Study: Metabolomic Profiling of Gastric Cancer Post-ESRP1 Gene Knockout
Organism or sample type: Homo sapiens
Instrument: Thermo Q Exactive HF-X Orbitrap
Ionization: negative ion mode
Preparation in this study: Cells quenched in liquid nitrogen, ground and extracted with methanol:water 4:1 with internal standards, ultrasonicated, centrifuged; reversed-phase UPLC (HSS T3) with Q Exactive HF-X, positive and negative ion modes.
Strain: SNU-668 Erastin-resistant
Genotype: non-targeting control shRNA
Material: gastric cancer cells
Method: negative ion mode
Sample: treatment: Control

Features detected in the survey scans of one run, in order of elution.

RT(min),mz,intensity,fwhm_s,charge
6.39,333.220,1.7e6,3,-
6.39,334.223,9.4e5,3,-
6.39,416.055,6.7e5,2,-
6.39,158.966,5.7e5,2,-
6.39,207.050,5.4e5,38,-
6.39,251.238,5.2e5,2,-
6.39,335.217,4.9e5,2,-
6.39,153.832,4.3e5,32,-
6.39,372.116,3.3e5,4,-
6.39,164.839,3.0e5,7,-
6.40,117.935,1.6e6,18,-
6.40,114.933,1.5e6,22,-
6.40,384.257,6.5e5,2,-
6.40,773.533,6.2e5,19,-
6.40,367.243,4.4e5,10,-
6.40,153.903,4.2e5,41,-
6.40,199.019,3.8e5,9,-
6.40,115.915,3.6e5,5,-
6.40,128.891,3.2e5,4,-
6.40,802.555,2.9e5,6,-
6.41,160.973,3.5e6,18,-
6.41,117.928,3.3e6,8,-
6.41,450.298,2.4e6,3,1
6.41,365.246,8.3e5,3,-
6.41,118.926,7.9e5,4,-
6.41,158.982,7.1e5,3,-
6.41,253.217,4.9e5,5,-
6.41,86.006,4.6e5,12,-
6.41,321.220,4.5e5,3,-
6.41,115.924,4.4e5,5,-
6.41,448.285,3.4e5,3,-
6.41,101.933,2.6e6,55,-
6.41,138.889,1.1e6,6,-
6.41,538.267,1.1e6,2,-
6.41,130.928,1.1e6,54,-
6.41,817.534,9.4e5,7,-
6.41,158.967,5.6e5,7,-
6.41,367.231,5.2e5,4,-
6.41,115.924,4.3e5,12,-
6.41,201.925,3.4e5,10,-
6.41,165.836,3.2e5,13,-
6.41,204.791,2.8e5,3,-
6.42,279.232,6.4e5,3,-
6.42,329.248,6.1e5,3,-
6.42,129.018,3.5e5,15,-
6.42,329.233,2.9e5,6,-
6.42,218.103,2.7e5,3,-
6.43,353.215,8.2e5,6,-
6.43,442.071,5.0e5,5,-
6.43,165.018,4.6e5,5,-
6.43,359.075,4.2e5,15,-
6.43,398.131,3.8e5,2,-
6.43,98.948,3.7e5,12,-
6.43,96.969,3.4e5,8,-
6.43,514.305,3.2e5,2,-
6.43,130.888,2.8e5,3,-
6.44,156.865,3.1e6,21,-
6.44,158.982,7.1e5,3,-
6.44,818.534,5.2e5,8,-
6.44,195.821,4.5e5,15,-
6.44,524.334,3.2e5,4,-
6.44,797.546,2.9e5,4,-
6.44,148.043,2.8e5,5,-
6.45,325.274,1.3e6,3,-
6.45,577.344,7.7e5,2,-
6.45,440.074,7.3e5,5,-
6.45,466.089,4.9e5,3,-
6.45,468.086,3.7e5,3,-
6.45,118.936,2.9e5,5,-
6.45,179.946,2.8e5,5,-
6.45,816.531,9.9e5,8,-
6.45,524.298,7.8e5,5,-
6.45,494.104,3.6e5,3,-
6.45,330.753,3.6e5,15,-
6.45,393.241,3.5e5,2,-
6.45,303.096,3.0e5,4,-
6.45,742.537,2.8e5,3,-
6.46,487.288,7.6e5,7,-
6.46,492.107,3.6e5,8,-
6.47,423.326,5.4e5,2,-
6.47,90.987,4.2e5,12,-
6.47,305.248,4.1e5,3,-
6.47,380.797,2.7e5,4,-
6.48,184.927,1.0e6,15,-
6.48,700.528,5.2e5,6,-
6.48,522.272,4.9e5,2,-
6.48,833.518,4.6e5,14,-
6.48,197.822,3.8e5,12,-
6.48,218.931,2.8e5,2,-
6.49,826.559,7.1e5,8,1
6.49,144.066,3.9e5,15,-
6.49,146.958,3.7e5,19,-
6.49,142.050,2.7e5,9,-
6.49,117.928,2.8e6,50,-
6.49,489.277,2.4e6,6,1
6.49,416.074,1.3e6,3,-
6.49,418.071,1.1e6,2,-
6.49,374.132,9.0e5,3,-
6.49,243.755,7.5e5,11,-
6.49,344.730,7.2e5,15,-
6.49,195.800,6.4e5,13,-
6.49,362.255,5.5e5,3,-
6.49,152.871,4.8e5,10,-
6.49,859.534,4.3e5,7,-
6.49,386.715,3.5e5,14,-
6.49,197.793,3.2e5,16,-
6.50,196.811,2.6e6,39,-
6.50,171.860,1.7e6,10,-
6.50,197.857,1.5e6,37,-
6.50,197.022,1.4e6,6,-
6.50,355.158,1.1e6,2,-
6.50,335.236,1.1e6,3,-
6.50,197.797,9.5e5,20,-
6.50,326.759,9.1e5,12,-
6.50,283.110,8.8e5,7,-
6.50,118.899,5.7e5,9,-
6.50,175.839,5.7e5,4,-
6.50,146.958,5.2e5,5,-
6.50,134.889,5.0e5,4,-
6.50,421.119,4.9e5,4,-
6.50,80.987,4.7e5,25,-
6.50,411.736,4.4e5,15,-
6.50,380.166,4.4e5,4,-
6.50,170.847,4.1e5,3,-
6.50,255.233,3.7e5,4,-
6.50,217.896,3.4e5,5,-
6.50,180.972,3.4e5,11,-
6.50,180.899,3.2e5,13,-
6.50,280.826,3.1e5,10,-
6.50,303.093,2.9e5,3,-
6.50,132.951,2.7e5,3,-
6.51,400.147,3.0e6,2,1
6.51,117.918,2.7e6,17,-
6.51,381.174,2.3e6,2,1
6.51,169.863,1.9e6,9,-
6.51,177.844,1.8e6,7,-
6.51,87.002,1.8e6,51,-
6.51,176.836,1.6e6,4,-
6.51,223.885,1.3e6,8,-
6.51,211.946,9.5e5,13,-
6.51,118.926,8.7e5,7,-
6.51,197.818,8.2e5,19,-
6.51,393.277,6.8e5,3,-
6.51,419.121,5.7e5,3,-
6.51,160.935,5.0e5,10,-
6.51,136.920,3.9e5,12,-
6.51,381.246,3.9e5,7,-
6.51,170.870,3.8e5,12,-
6.51,261.137,3.6e5,8,-
6.51,127.869,3.6e5,7,-
6.51,185.865,3.2e5,13,-
6.51,425.713,3.2e5,13,-
6.51,398.694,3.1e5,10,-
6.51,190.054,3.1e5,3,-
6.51,516.608,3.0e5,4,-
6.52,281.248,2.7e6,3,1
6.52,134.865,2.4e6,2,-
6.52,151.873,2.0e6,20,-
6.52,446.083,1.3e6,4,1
6.52,98.938,1.1e6,8,-
6.52,102.931,7.7e5,17,-
6.52,199.751,7.0e5,30,-
6.52,390.268,5.4e5,6,-
6.52,119.923,4.9e5,8,-
6.52,518.605,4.0e5,9,-
6.52,180.841,3.9e5,10,-
6.52,132.894,3.1e5,13,-
6.52,315.788,3.1e5,11,-
6.52,234.848,3.1e5,11,-
6.52,161.875,3.0e5,6,-
6.52,404.686,3.0e5,10,-
6.52,170.863,2.9e5,8,-
6.52,311.975,2.8e5,6,-
6.53,328.756,6.9e5,13,-
6.53,356.710,3.6e5,8,-
6.53,171.831,3.4e5,7,-
6.53,788.543,3.1e5,7,-
6.53,292.806,2.9e5,11,-
6.53,599.319,3.5e6,8,1
6.53,324.762,5.4e5,15,-
6.53,161.849,4.7e5,11,-
6.53,778.515,4.6e5,4,-
6.53,444.673,3.1e5,6,-
6.53,512.687,2.9e5,11,-
6.54,842.546,6.2e5,6,-
6.54,402.689,5.8e5,11,-
6.54,752.499,4.5e5,5,-
6.54,852.574,4.3e5,6,-
6.54,471.692,2.8e5,6,-
6.55,129.975,3.1e6,9,-
6.55,342.733,1.0e6,12,-
6.55,327.290,5.9e5,2,-
6.55,119.970,5.2e5,28,-
6.55,257.818,4.4e5,10,-
6.55,844.547,3.8e5,7,-
6.55,384.718,3.7e5,13,-
6.55,160.879,3.5e5,12,-
6.55,211.830,3.5e5,14,-
6.55,126.880,2.7e5,9,-
6.56,353.305,6.6e5,2,-
